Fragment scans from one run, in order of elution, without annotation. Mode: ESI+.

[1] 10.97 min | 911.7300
intense (33-100%)	311.1205 400.1759 418.1837 419.1925 474.2433 492.3450 909.7142 911.7327
moderate (8-33%)	100.9238 284.0240 323.1095 354.2440 358.1720 376.2608 378.1880 438.2257 493.2693 605.4116

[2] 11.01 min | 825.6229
intense (33-100%)	334.1643 374.1601 392.1676
moderate (8-33%)	118.0790 289.1677 295.1185 302.1693 332.1491 346.1701 350.1683 352.1762 353.1825 375.1633 448.2336 449.2472 464.3029 504.3057 505.2881

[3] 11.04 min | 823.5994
intense (33-100%)	334.1667 335.1614 350.1627 352.1740 374.1597 448.2343 449.2350
moderate (8-33%)	101.0656 295.1152 328.1613 332.1510 346.1609 356.1396 392.1660 486.3540 504.2832 820.5607 821.5300

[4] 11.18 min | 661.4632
intense (33-100%)	661.4642
moderate (8-33%)	163.1043 216.1505 225.0757 245.2233 310.1991 358.1984 439.1874 549.3346 550.3857 657.4832 659.5088
faint (0-8%)	152.0440 264.2693 314.2736 320.2183 337.1943 490.5780

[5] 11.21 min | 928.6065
intense (33-100%)	928.6132
moderate (8-33%)	390.1861 393.2014 399.1879 925.7258
faint (0-8%)	166.0883 210.0942 226.9465 248.1677 269.0998 298.0424 373.1904 452.2178 734.4888 745.5308 780.5412 847.6377 926.7149

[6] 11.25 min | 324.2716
intense (33-100%)	324.2699
moderate (8-33%)	46.9564 62.9455 99.0083 100.0141 104.0068 129.0502 130.0616 154.0634 158.9626 169.0814 181.0899 186.0618 187.1238 211.1331 252.1832 257.0967 267.1602

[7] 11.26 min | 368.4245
intense (33-100%)	324.3258 368.4249
moderate (8-33%)	105.0657 135.1086
faint (0-8%)	133.0966 158.0190 162.0476 204.0900 209.0785 215.0649 254.1408 255.2702 268.1910 301.7882 324.3654 325.0962 366.2116 366.3067

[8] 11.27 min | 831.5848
intense (33-100%)	295.1168 828.5646 831.5809
moderate (8-33%)	146.9812 184.0704 259.0965 277.1150 277.1420 281.2540 332.1466 407.2395 648.6205 689.5209 760.5023 768.5323 770.5541 771.5498 829.5678

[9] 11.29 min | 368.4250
intense (33-100%)	368.4247
moderate (8-33%)	324.3253
faint (0-8%)	109.0955 111.0434 147.1114 176.0639 213.1121 214.2146 218.1339 233.1031 265.1429 297.0415 299.0732 302.1993 324.9744 325.3293 325.9857 326.3160

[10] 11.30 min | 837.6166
intense (33-100%)	346.1630 364.1742
moderate (8-33%)	115.0721 118.0877 146.9788 255.1439 295.1141 296.1219 318.1680 346.2463 347.1626 365.1803 721.4891 775.5486 779.5988 780.5827 834.5392 835.5430

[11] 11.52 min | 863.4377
intense (33-100%)	863.4318
moderate (8-33%)	95.0407 119.0793 129.0454 129.0973 132.0949 158.9597 176.0610 194.9949 377.2138 405.1952 427.2591 428.2519 429.2500 661.4617 732.4748 843.4402 861.5667

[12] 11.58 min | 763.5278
intense (33-100%)	184.0707 761.5222
moderate (8-33%)	101.0678 124.0832 185.0770 223.1297 226.9826 233.1758 262.1507 341.3257 530.4030 604.5681 625.5076 627.5266 697.5302 723.5054 760.4863 760.5668

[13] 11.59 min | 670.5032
intense (33-100%)	670.5023
moderate (8-33%)	177.0865 446.2437 558.3774
faint (0-8%)	155.8897 200.9443 203.1199 204.1326 276.1351 295.1500 327.2216 409.3119 447.2552 500.4241 559.3799 560.4028 629.3754 668.6276

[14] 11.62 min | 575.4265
intense (33-100%)	575.4283
moderate (8-33%)	109.1059 135.1110 167.0764 182.0435 195.1203 209.1131 226.1869 235.1655 236.1786 238.2974 351.1749 463.3001 464.3015 518.4193 530.5238 531.3116 572.5834

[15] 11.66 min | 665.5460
intense (33-100%)	202.1178 204.1367 276.1235 277.1244 294.1319
moderate (8-33%)	83.0456 121.0605 123.1175 174.1235 175.1131 176.1432 190.1240 205.1366 241.8518 250.1451 297.1342 523.4650 662.4633

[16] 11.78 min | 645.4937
intense (33-100%)	608.4230
moderate (8-33%)	166.0882 181.0521 232.0720 262.2567 310.2796 381.3058 497.3685 575.0822 575.4256 576.4918 576.4997 577.4871 578.5092 587.4227 608.4962 629.6815 643.5693

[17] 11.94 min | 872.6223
intense (33-100%)	323.1139 870.6069 872.6264
moderate (8-33%)	149.1270 175.1304 203.1277 277.2251 318.1771 325.1027 360.1736 380.1711 398.1926 420.1954 533.3117 624.3920 806.5477 808.5767 815.5561

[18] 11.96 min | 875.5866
intense (33-100%)	323.1128 324.1138 872.6196 873.6281 875.5875
moderate (8-33%)	146.9829 184.0805 231.1260 262.2287 305.1060 379.1775 420.2094 627.5558 644.4496 751.5267 806.5756 871.6169 872.7648

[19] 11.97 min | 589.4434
intense (33-100%)	589.4467
moderate (8-33%)	93.0649 103.0503 106.9634 111.0751 137.1337 156.8795 177.0681 233.1613 239.8685 265.1890 283.1889 287.9955 418.2476 459.3021 474.3163 475.3162 587.5482

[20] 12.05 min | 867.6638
intense (33-100%)	305.1025 323.1123 362.1606 379.1783 436.2305 509.3187
moderate (8-33%)	143.1193 196.1375 324.1112 377.1560 380.1694 381.1746 397.1861 418.2228 435.2346 678.5078 865.5997 865.6905

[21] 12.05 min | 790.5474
intense (33-100%)	184.0712
moderate (8-33%)	109.0662 164.0010 164.0196 167.9817 185.0838 443.2584 493.4009 618.4310 649.5121 653.5419 677.4255 690.6583 733.1852 787.6085 787.6615 788.5199 788.6208

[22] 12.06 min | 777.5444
intense (33-100%)	775.5316 777.5483
moderate (8-33%)	101.0657 146.9778 249.0716 267.0839 598.4865 721.4734 722.4683 774.5822
faint (0-8%)	184.0733 247.0563 285.1000 341.1543 663.4066 664.4004 665.4072 694.0034

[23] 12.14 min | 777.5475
intense (33-100%)	775.5340 777.5508
moderate (8-33%)	133.0804 147.0775 169.1975 184.0698 218.1512 267.0814 285.0937 290.1575 341.1687 409.1986 575.4983 597.4919 663.4012 721.4734 773.5900 774.5670

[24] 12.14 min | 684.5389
intense (33-100%)	221.0454 239.0515 257.0651 295.1191
moderate (8-33%)	87.0362 149.0552 177.0463 193.0540 223.0582 261.1762 313.1308 315.1375 323.3062 328.1819 425.2498 489.4868 619.5100 666.4006

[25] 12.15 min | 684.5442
intense (33-100%)	239.0532
moderate (8-33%)	149.0560 177.0487 221.0466 221.2189 240.0528 241.0751 257.0643 257.0886 295.1196 316.1537 320.8847 365.0718 369.1910 418.9154 426.2422 549.4205 682.5920

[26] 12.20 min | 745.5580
intense (33-100%)	745.5648
moderate (8-33%)	109.0961 134.0822 136.1156 142.9483 183.1124 184.0702 243.2292 285.2384 309.9019 439.3378 475.2983 602.5234 603.5319 604.5296 619.5274 742.6533 743.5919

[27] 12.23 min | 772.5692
intense (33-100%)	184.0697 391.2792 772.5657
moderate (8-33%)	127.0411 265.0631 280.0878 285.0943 336.2794 337.3264 351.2011 382.1560 425.2692 621.5220 627.5368 647.5537 769.5721 770.6105 770.9543

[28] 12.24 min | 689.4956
intense (33-100%)	577.3715 689.4948
moderate (8-33%)	195.0650 223.0565 241.0705 242.0701 297.1315 447.2396 465.2464 549.4885 578.3712 579.3918
faint (0-8%)	95.1106 197.0408 226.9497 235.1043 575.5138 619.5214

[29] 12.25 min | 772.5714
intense (33-100%)	184.0710 350.2097 391.2837 628.5271 772.5709
moderate (8-33%)	193.0873 216.9275 267.0866 277.2298 299.7025 305.1228 335.2189 393.3318 520.3633 555.4045 556.4028 770.5811 770.6157

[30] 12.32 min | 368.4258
intense (33-100%)	368.4274
moderate (8-33%)	95.0797 107.0825 135.0717 137.1335 147.0947 161.1254 162.0553 165.1318 176.0641 213.1117 230.1374 232.1088 252.1043 271.1618 324.3251 324.3908 325.3350

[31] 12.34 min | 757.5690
intense (33-100%)	184.0708 757.5703
moderate (8-33%)	146.9812 185.0753 647.4598 691.5226 755.5918 755.6400
faint (0-8%)	69.8856 97.1023 124.0876 164.0006 185.1029 361.3017 431.2505 645.4111 645.4483 754.6774

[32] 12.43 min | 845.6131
intense (33-100%)	845.6107
moderate (8-33%)	146.9838 184.0709 279.0854 280.0820 297.0930 760.2916 765.6066 780.5490 785.6016 842.6555 843.6119
faint (0-8%)	87.0401 159.1306 161.1002 721.4680 786.5986 826.6437

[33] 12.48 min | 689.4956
intense (33-100%)	689.4944
moderate (8-33%)	169.0724 197.0843 213.0839 223.0636 241.0683 550.4865 560.5060 561.5089 577.3696 578.3766 579.3931 580.4048 635.4308
faint (0-8%)	162.0550 190.9248 669.2463 686.6329

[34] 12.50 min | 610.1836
intense (33-100%)	149.0418 223.0910 266.9965 285.0076 299.0603 300.0635 327.9660 355.0708 356.0698 357.0656
moderate (8-33%)	225.0416 239.0909 264.2654 286.0132 287.0094 373.0779 400.9878 415.0399

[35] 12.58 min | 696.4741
intense (33-100%)	560.5023 561.5049
moderate (8-33%)	163.0742 181.0460 235.0568 309.1389 311.2929 311.9421 512.2729 562.5038 563.5012 694.6257
faint (0-8%)	254.0871 261.0706 283.2713 560.5938 599.4716 693.6227

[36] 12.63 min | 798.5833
intense (33-100%)	798.5858
moderate (8-33%)	118.0855 119.0791 164.0018 184.0715 204.0898 216.9784 242.8138 264.2705 299.1038 348.1548 350.1369 522.1592 551.3313 560.5003 621.5956 674.6006 795.5015

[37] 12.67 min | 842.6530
intense (33-100%)	279.0858 297.0971 298.1029 842.6425
moderate (8-33%)	95.0543 97.0964 102.8744 161.1327 261.0767 264.2661 275.2025 280.0858 299.1125 336.1462 409.2268 733.4763 809.5859 839.6630

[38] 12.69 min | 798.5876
intense (33-100%)	798.5840
moderate (8-33%)	181.0455 253.0677 327.1401 381.2289 560.5009 561.4905 620.5984 660.5188 674.6046 686.4824 795.6108
faint (0-8%)	94.9266 150.1019 330.1589 348.1489 353.0747 737.4584

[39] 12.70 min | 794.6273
intense (33-100%)	181.0463 258.1470 348.1437 404.2079 790.5654 791.5760
moderate (8-33%)	125.0840 184.0671 253.0734 280.0832 297.0890 298.1022 302.1386 330.1351 349.1474 560.4841 725.5555 792.5602

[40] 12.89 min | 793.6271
intense (33-100%)	130.0951 181.0493 184.0705 348.1436 495.2580 551.3290 607.3867 663.4528
moderate (8-33%)	127.0794 132.0962 133.1023 303.1364 404.2073 552.3325 608.3936 664.4501 789.5473 790.5595

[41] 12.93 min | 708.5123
intense (33-100%)	495.2651 551.3300 552.3318 607.3937 608.3948 663.4520 664.4584
moderate (8-33%)	383.1408 439.1998 496.2739 553.3417 609.3933 665.4612 704.5143 705.5198 706.5191 708.5086
faint (0-8%)	352.2235

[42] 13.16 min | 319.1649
intense (33-100%)	213.1089 319.1641
moderate (8-33%)	107.0534 135.0691 146.0546 151.1091 172.1084 184.8972 205.0563 237.1136 237.1240 238.1079 239.0769 278.1650 279.1559 287.1167 302.1415 304.1370

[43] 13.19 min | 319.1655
intense (33-100%)	319.1632
moderate (8-33%)	107.0558 127.0793 137.1053 170.0674 173.1105 212.0984 213.1111 214.0995 214.1199 237.1114 238.1097 258.0790 263.1132 276.1333 278.1448 303.1258 304.1373

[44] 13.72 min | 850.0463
intense (33-100%)	808.0020
moderate (8-33%)	80.9411 125.0283 176.9009 320.9445 405.0876 437.9347 481.1623 538.8566 566.6855 638.3610 652.7703 655.7702 661.2896 711.0081 809.0065 810.0054 850.0562

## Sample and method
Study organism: Homo sapiens
Mass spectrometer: maXis
Preparation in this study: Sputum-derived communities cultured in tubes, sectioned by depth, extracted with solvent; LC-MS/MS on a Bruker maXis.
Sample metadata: material: sputum culture section
Data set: 3D WinCF Tubes
Keywords: cystic fibrosis
